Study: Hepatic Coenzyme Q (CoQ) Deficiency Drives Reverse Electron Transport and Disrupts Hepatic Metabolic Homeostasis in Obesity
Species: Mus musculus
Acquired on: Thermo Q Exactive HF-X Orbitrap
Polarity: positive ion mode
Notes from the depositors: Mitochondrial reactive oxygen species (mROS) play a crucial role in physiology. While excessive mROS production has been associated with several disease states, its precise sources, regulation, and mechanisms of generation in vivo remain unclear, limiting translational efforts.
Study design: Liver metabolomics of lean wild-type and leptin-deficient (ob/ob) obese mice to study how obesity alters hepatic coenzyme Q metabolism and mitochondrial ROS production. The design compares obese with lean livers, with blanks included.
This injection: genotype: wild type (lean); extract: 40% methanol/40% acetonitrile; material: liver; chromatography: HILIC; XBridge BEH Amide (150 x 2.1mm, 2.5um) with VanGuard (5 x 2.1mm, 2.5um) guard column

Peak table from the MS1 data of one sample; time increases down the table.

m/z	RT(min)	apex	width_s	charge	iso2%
377.025	8.29	7.9e4	5	-	-
339.078	8.29	7.4e4	5	-	-
258.110	8.29	6.8e4	7	-	-
430.162	8.29	6.6e4	11	-	-
152.032	8.29	6.3e4	5	-	-
280.092	8.29	6.0e4	8	-	-
246.029	8.29	5.6e4	7	-	-
207.989	8.29	5.5e4	7	-	-
245.107	8.29	5.2e4	18	-	-
399.006	8.29	5.1e4	5	-	-
145.014	8.29	5.1e4	12	-	-
405.023	8.29	5.0e4	5	-	-
151.048	8.29	3.8e4	8	-	-
204.018	8.29	3.5e4	5	-	-
149.058	8.29	3.3e4	8	-	-
263.038	8.29	2.6e4	12	-	-
241.156	8.29	2.5e4	51	-	-
298.187	8.29	2.3e4	45	-	-
438.999	8.29	2.3e4	5	-	-
254.975	8.29	2.0e4	8	-	-
150.113	8.29	1.9e4	72	-	-
446.136	8.29	1.8e4	11	-	-
359.125	8.31	1.5e5	12	1	-
365.106	8.31	5.8e4	13	-	-
281.048	8.31	5.7e4	11	-	-
179.035	8.31	5.5e4	9	-	-
371.228	8.31	5.1e4	293	-	-
319.970	8.31	4.5e4	10	-	-
501.199	8.31	2.9e4	7	-	-
329.985	8.31	2.8e4	7	-	-
255.182	8.31	2.5e4	9	-	-
302.206	8.31	2.3e4	174	-	-
213.153	8.31	2.3e4	19	-	-
229.118	8.31	2.2e4	11	-	-
381.079	8.31	2.1e4	9	-	-
162.969	8.31	2.0e4	47	-	-
252.078	8.31	1.9e4	5	-	-
180.150	8.31	1.8e4	109	-	-
196.155	8.31	1.8e4	33	-	-
226.000	8.31	1.8e4	5	-	-
178.123	8.33	1.4e5	138	1	-
364.129	8.33	1.3e5	5	-	-
312.117	8.33	8.5e4	5	-	-
347.102	8.33	5.7e4	7	-	-
353.946	8.33	3.2e4	8	-	-
196.145	8.33	2.1e4	102	-	-
350.187	8.33	1.9e4	36	-	-
234.197	8.33	1.8e4	64	-	-
422.195	8.33	1.8e4	9	-	-
124.087	8.35	6.1e4	159	-	-
195.073	8.35	1.9e4	290	-	-
210.089	8.38	9.7e4	7	-	-
178.993	8.40	2.0e5	7	-	-
200.975	8.40	1.3e5	8	-	-
254.979	8.40	5.7e4	8	-	-
214.003	8.40	5.3e4	7	-	-
276.961	8.40	5.0e4	7	-	-
240.967	8.40	4.5e4	8	-	-
234.950	8.40	4.1e4	6	-	-
257.100	8.40	3.5e4	27	-	-
306.939	8.40	3.1e4	8	-	-
235.984	8.40	2.7e4	5	-	-
340.915	8.40	2.5e4	8	-	-
378.960	8.40	2.3e4	31	-	-
300.922	8.40	2.0e4	5	-	-
145.015	8.42	2.8e4	11	-	-
316.953	8.42	2.0e4	5	-	-
205.053	8.44	5.4e4	5	-	-
233.113	8.44	4.3e4	9	-	-
338.968	8.44	3.9e4	41	-	-
344.985	8.44	3.8e4	33	-	-
144.063	8.44	2.2e4	25	-	-
244.932	8.46	1.3e5	33	-	-
286.943	8.46	5.6e4	33	-	-
156.102	8.46	4.1e4	9	-	-
350.897	8.46	3.6e4	32	-	-
334.865	8.46	2.8e4	13	-	-
318.900	8.46	2.7e4	28	-	-
156.979	8.46	2.3e4	59	-	-
402.921	8.46	2.2e4	27	-	-
308.886	8.46	2.1e4	29	-	-
392.907	8.46	2.0e4	28	-	-
220.971	8.48	1.4e5	37	-	-
202.922	8.48	1.2e5	34	-	-
268.893	8.48	7.9e4	32	-	-
162.929	8.48	7.7e4	34	-	-
320.170	8.48	6.0e4	7	-	-
310.904	8.48	6.0e4	32	-	-
338.145	8.48	5.3e4	9	-	-
129.053	8.48	4.8e4	36	-	-
136.074	8.48	3.5e4	65	-	-
326.935	8.48	3.4e4	13	-	-
368.946	8.48	2.8e4	13	-	-
374.858	8.48	2.2e4	29	-	-
168.946	8.50	9.0e4	33	-	-
302.974	8.50	6.6e4	33	-	-
297.991	8.50	3.6e4	45	-	-
340.882	8.50	2.3e4	29	-	-
206.040	8.55	6.9e4	7	-	-
116.071	8.55	6.4e4	7	-	-
241.050	8.55	5.1e4	9	-	-
241.130	8.55	5.1e4	4	-	-
228.022	8.55	4.9e4	7	-	-
184.058	8.55	4.1e4	4	-	-
102.969	8.55	2.3e4	48	-	-
386.166	8.55	2.0e4	5	-	-
158.997	8.57	1.5e5	49	-	-
222.005	8.57	1.1e5	55	-	-
98.061	8.57	5.7e4	7	-	-
232.013	8.57	3.4e4	9	-	-
181.982	8.57	3.1e4	47	-	-
255.981	8.57	2.6e4	44	-	-
184.046	8.57	2.6e4	49	-	-
167.049	8.57	2.4e4	56	-	-
178.009	8.59	1.6e5	12	-	-
116.035	8.59	1.3e5	10	-	-
199.991	8.59	1.0e5	13	-	-
88.040	8.59	1.0e5	10	-	-
213.018	8.59	5.2e4	10	-	-
239.983	8.59	4.8e4	12	-	-
275.977	8.59	4.2e4	14	-	-
99.979	8.59	2.4e4	48	-	-
232.987	8.59	2.4e4	13	-	-
273.963	8.59	2.2e4	9	-	-
315.969	8.59	2.1e4	9	-	-
147.992	8.59	1.8e4	24	-	-
249.986	8.62	2.1e5	10	1	40
230.991	8.62	7.5e4	10	-	-
144.950	8.62	5.6e4	22	-	-
253.995	8.62	5.1e4	10	-	-
271.968	8.62	4.7e4	9	-	-
233.966	8.62	4.0e4	12	-	-
213.970	8.62	3.1e4	40	-	-
299.938	8.62	2.4e4	12	-	-
187.001	8.64	6.2e4	9	-	-
201.027	8.64	5.0e4	52	-	-
305.955	8.64	2.8e4	9	-	-
227.114	8.64	2.6e4	5	-	-
308.091	8.64	2.5e4	5	-	-
188.997	8.64	2.5e4	9	-	-
162.006	8.64	2.3e4	55	-	-
235.000	8.64	2.3e4	12	-	-
293.103	8.64	2.3e4	60	-	-
339.931	8.64	2.3e4	12	-	-
293.950	8.64	2.1e4	12	-	-
177.007	8.66	1.2e5	51	-	-
179.995	8.66	4.8e4	61	-	-
159.016	8.66	4.6e4	53	-	-
320.918	8.66	3.2e4	37	-	-
215.126	8.66	2.3e4	27	-	-
280.926	8.66	2.3e4	33	-	-
145.078	8.66	2.1e4	20	-	-
140.033	8.66	1.8e4	29	-	-
158.165	8.66	1.8e4	84	-	-
138.968	8.68	1.5e5	60	-	-
179.035	8.68	1.3e5	10	-	-
162.009	8.68	9.7e4	79	-	-
306.160	8.68	5.3e4	27	-	-
176.023	8.68	4.3e4	40	-	-
139.988	8.68	4.1e4	14	-	-
256.965	8.68	2.8e4	44	-	-
137.984	8.68	2.6e4	69	-	-
278.908	8.68	2.6e4	33	-	-
142.006	8.68	2.4e4	52	-	-
181.974	8.68	2.4e4	42	-	-
156.964	8.68	2.2e4	7	-	-
187.004	8.68	2.0e4	47	-	-
130.106	8.68	1.8e4	81	-	-
351.099	8.68	1.8e4	52	-	-
96.958	8.70	6.5e4	63	-	-
144.951	8.70	5.5e4	13	-	-
166.052	8.70	2.1e4	62	-	-
141.998	8.72	4.0e4	63	-	-
238.915	8.72	2.8e4	55	-	-
386.890	8.72	2.6e4	32	-	-
172.944	8.72	2.6e4	45	-	-
171.993	8.72	2.1e4	15	-	-
198.089	8.75	2.3e5	7	-	-
198.989	8.75	1.1e5	55	-	-
175.985	8.75	2.6e4	68	-	-
168.150	8.75	2.1e4	69	-	-
157.084	8.75	2.0e4	32	-	-
249.108	8.77	4.5e4	6	-	-
130.933	8.77	2.9e4	39	-	-
344.880	8.77	2.5e4	17	-	-
218.975	8.77	1.8e4	19	-	-
116.986	8.80	6.7e4	55	-	-
245.113	8.80	3.4e4	6	-	-
164.921	8.80	3.2e4	32	-	-
362.929	8.80	2.9e4	35	-	-
338.145	8.80	2.8e4	8	-	-
214.954	8.80	2.2e4	36	-	-
139.972	8.80	2.0e4	52	-	-
171.960	8.80	1.8e4	59	-	-
810.134	8.82	2.4e5	7	1	-
560.079	8.82	7.8e4	6	-	-
367.066	8.82	5.4e4	7	-	-
226.211	8.82	5.1e4	336	-	-
260.053	8.82	4.7e4	5	-	-
296.957	8.82	3.4e4	37	-	-
361.049	8.82	3.0e4	11	-	-
383.031	8.82	2.4e4	8	-	-
374.130	8.82	2.2e4	11	-	-
176.983	8.82	2.0e4	49	-	-
182.026	8.82	1.8e4	22	-	-
218.034	8.84	1.2e5	52	-	-
140.997	8.84	5.5e4	24	-	-
266.160	8.84	2.9e4	5	-	-
213.124	8.84	2.1e4	12	-	-
229.118	8.86	1.7e5	6	-	-
185.021	8.86	5.3e4	62	-	-
196.181	8.86	2.2e4	56	-	-
439.142	8.88	2.2e5	5	-	-
414.016	8.88	1.1e5	7	-	-
345.127	8.88	9.8e4	8	-	-
199.039	8.88	8.2e4	57	-	-
468.021	8.88	7.2e4	7	-	-
490.002	8.88	5.6e4	6	-	-
156.113	8.88	4.6e4	75	-	-
187.058	8.88	3.6e4	27	-	-
227.064	8.88	3.4e4	5	-	-
188.056	8.88	2.3e4	8	-	-
349.068	8.90	1.6e5	9	-	-
331.111	8.90	1.3e5	8	-	-
427.044	8.90	8.8e4	7	-	-
446.038	8.90	7.7e4	7	-	-
426.010	8.90	6.7e4	7	-	-
409.992	8.90	3.0e4	7	-	-
360.142	8.90	2.8e4	6	-	-
239.002	8.93	1.2e5	19	-	-
568.185	8.95	1.2e5	18	1	-
519.071	8.95	1.1e5	7	-	-
404.175	8.95	1.0e5	10	1	-
288.105	8.95	9.6e4	7	-	-
126.103	8.95	3.1e4	81	-	-
388.998	8.98	2.1e5	5	-	-
332.156	8.98	1.5e5	5	-	-
468.095	8.98	1.4e5	11	-	-
110.072	8.98	1.3e5	5	-	-
382.982	8.98	1.1e5	5	-	-
270.989	8.98	1.1e5	7	-	-
404.964	8.98	8.3e4	5	-	-
292.971	8.98	7.6e4	7	-	-
450.084	8.98	7.4e4	7	-	-
410.980	8.98	7.1e4	5	-	-
210.968	8.98	6.1e4	5	-	-
192.102	8.98	5.5e4	793	-	-
196.073	8.98	5.5e4	5	-	-
232.950	8.98	5.3e4	7	-	-
198.974	8.98	4.9e4	5	-	-
488.009	8.98	3.8e4	14	-	-
206.085	8.98	3.2e4	9	-	-
336.934	8.98	3.2e4	7	-	-
289.000	8.98	3.1e4	5	-	-
395.196	8.98	3.1e4	16	-	-
266.124	8.98	2.9e4	11	-	-
169.127	8.98	2.0e4	74	-	-
351.078	8.98	1.9e4	8	-	-
288.065	9.00	1.7e5	5	-	-
458.118	9.00	1.5e5	5	-	-
190.048	9.00	1.4e5	7	-	-
328.057	9.00	1.3e5	11	-	-
345.106	9.00	1.3e5	8	-	-
258.110	9.00	1.1e5	14	-	-
155.010	9.00	1.1e5	5	-	-
84.045	9.00	9.9e4	14	-	-
247.129	9.00	8.9e4	5	-	-
272.980	9.00	8.7e4	7	-	-
535.164	9.00	8.5e4	5	-	-
314.953	9.00	7.8e4	7	-	-
140.011	9.00	7.5e4	5	-	-
218.975	9.00	5.6e4	5	-	-
85.040	9.00	5.6e4	7	-	-
427.095	9.00	5.5e4	12	-	-
292.103	9.00	4.2e4	8	-	-
385.129	9.00	3.5e4	15	-	-
159.077	9.00	3.5e4	8	-	-
226.108	9.00	3.4e4	15	-	-
162.076	9.00	3.3e4	16	-	-
80.974	9.00	3.1e4	5	-	-
86.061	9.00	2.4e4	48	-	-
483.015	9.00	2.2e4	8	-	-
144.919	9.00	2.0e4	38	-	-
209.102	9.00	1.8e4	8	-	-
129.103	9.02	2.4e5	92	-	-
104.071	9.02	2.2e5	61	-	-
328.112	9.02	1.4e5	5	-	-
430.162	9.02	1.4e5	67	1	-
152.071	9.02	1.4e5	331	-	-
238.967	9.02	1.1e5	8	-	-
338.145	9.02	1.1e5	7	-	-
292.139	9.02	7.9e4	7	-	-
268.086	9.02	6.6e4	7	-	-
145.014	9.02	5.9e4	33	-	-
361.058	9.02	5.4e4	11	-	-
229.051	9.02	5.3e4	15	-	-
261.076	9.02	4.7e4	15	-	-
157.061	9.02	4.2e4	18	-	-
90.056	9.02	3.9e4	43	-	-
255.182	9.02	3.7e4	31	-	-
142.939	9.02	3.3e4	19	-	-
163.123	9.02	2.8e4	48	-	-
372.319	9.02	2.7e4	23	-	-
260.949	9.02	2.4e4	5	-	-
210.074	9.02	2.2e4	15	-	-
165.102	9.02	2.1e4	127	-	-
278.106	9.02	2.0e4	59	-	-
474.188	9.02	1.9e4	16	-	-
252.123	9.02	1.9e4	65	-	-
239.002	9.04	1.6e5	5	-	-
411.104	9.04	9.6e4	7	-	-
501.199	9.04	5.7e4	34	-	-
194.103	9.04	3.9e4	26	-	-
572.236	9.04	3.4e4	32	-	-
457.161	9.04	3.0e4	36	-	-
174.113	9.04	2.7e4	18	-	-
275.095	9.04	2.3e4	23	-	-
310.132	9.04	2.3e4	19	-	-
132.066	9.04	2.2e4	18	-	-
528.199	9.04	2.1e4	63	-	-
170.118	9.04	2.1e4	44	-	-
132.102	9.04	2.1e4	83	-	-
643.273	9.04	1.8e4	16	-	-
197.989	9.04	1.8e4	7	-	-
542.069	9.06	2.4e5	7	-	-
708.081	9.06	1.0e5	5	-	-
391.284	9.06	1.0e5	162	-	-
702.063	9.06	5.1e4	5	-	-
380.124	9.06	3.8e4	7	-	-
364.142	9.06	2.6e4	15	-	-
260.049	9.06	2.4e4	8	-	-
127.076	9.06	1.9e4	42	-	-
97.065	9.06	1.9e4	8	-	-
101.060	9.06	1.8e4	17	-	-
420.163	9.09	1.5e5	5	-	-
524.058	9.09	1.5e5	5	-	-
322.070	9.09	1.3e5	7	-	-
337.143	9.09	1.3e5	12	-	-
428.037	9.09	1.3e5	5	-	-
266.160	9.09	1.1e5	8	-	-
310.113	9.09	1.1e5	5	-	-
354.140	9.09	1.0e5	21	-	-
371.316	9.09	9.6e4	65	-	-
148.061	9.09	9.1e4	12	-	-
191.066	9.09	7.7e4	8	-	-
230.096	9.09	7.4e4	8	-	-
344.052	9.09	6.9e4	7	-	-
120.012	9.09	6.5e4	7	-	-
128.071	9.09	6.1e4	13	-	-
408.180	9.09	5.7e4	11	-	-
296.116	9.09	5.2e4	12	-	-
334.138	9.09	5.1e4	15	-	-
129.066	9.09	4.5e4	34	-	-
210.080	9.09	4.3e4	11	-	-
190.108	9.09	3.9e4	15	-	-
182.081	9.09	3.3e4	15	-	-
120.066	9.09	2.9e4	18	-	-
266.106	9.09	2.8e4	12	-	-
272.088	9.09	2.8e4	9	-	-
284.134	9.09	2.7e4	29	-	-
170.081	9.09	2.3e4	14	-	-
784.066	9.09	2.1e4	5	-	-
314.147	9.09	2.1e4	70	-	-
80.050	9.09	2.1e4	42	-	-
157.123	9.09	1.9e4	43	-	-
248.095	9.09	1.8e4	14	-	-
312.155	9.09	1.8e4	7	-	-
625.116	9.11	1.7e5	5	-	-
405.010	9.11	9.7e4	5	-	-
144.066	9.11	9.5e4	5	-	-
347.156	9.11	7.3e4	4	-	-
168.066	9.11	7.0e4	8	-	-
646.036	9.11	6.0e4	5	-	-
243.134	9.11	5.5e4	26	-	-
422.036	9.11	5.4e4	5	-	-
126.055	9.11	4.4e4	5	-	-
116.071	9.11	4.1e4	31	-	-
155.070	9.11	4.0e4	63	-	-
172.097	9.11	4.0e4	62	-	-
346.132	9.11	3.9e4	11	-	-
96.045	9.11	3.8e4	7	-	-
426.992	9.11	3.8e4	5	-	-
198.124	9.11	3.2e4	14	-	-
98.061	9.11	2.3e4	15	-	-
154.086	9.11	2.2e4	30	-	-
223.097	9.11	2.1e4	70	-	-
199.108	9.11	1.8e4	11	-	-
652.053	9.13	9.7e4	7	-	-
223.045	9.13	5.9e4	10	-	-
144.951	9.13	3.2e4	18	-	-
392.288	9.13	2.7e4	86	-	-
130.967	9.13	2.1e4	70	-	-
86.097	9.13	1.9e4	28	-	-
360.147	9.13	1.9e4	44	-	-
159.113	9.13	1.8e4	81	-	-
168.123	9.15	2.3e5	681	-	-
253.008	9.15	1.6e5	7	-	-
184.074	9.15	1.2e5	8	-	-
231.027	9.15	8.9e4	5	-	-
274.990	9.15	7.9e4	7	-	-
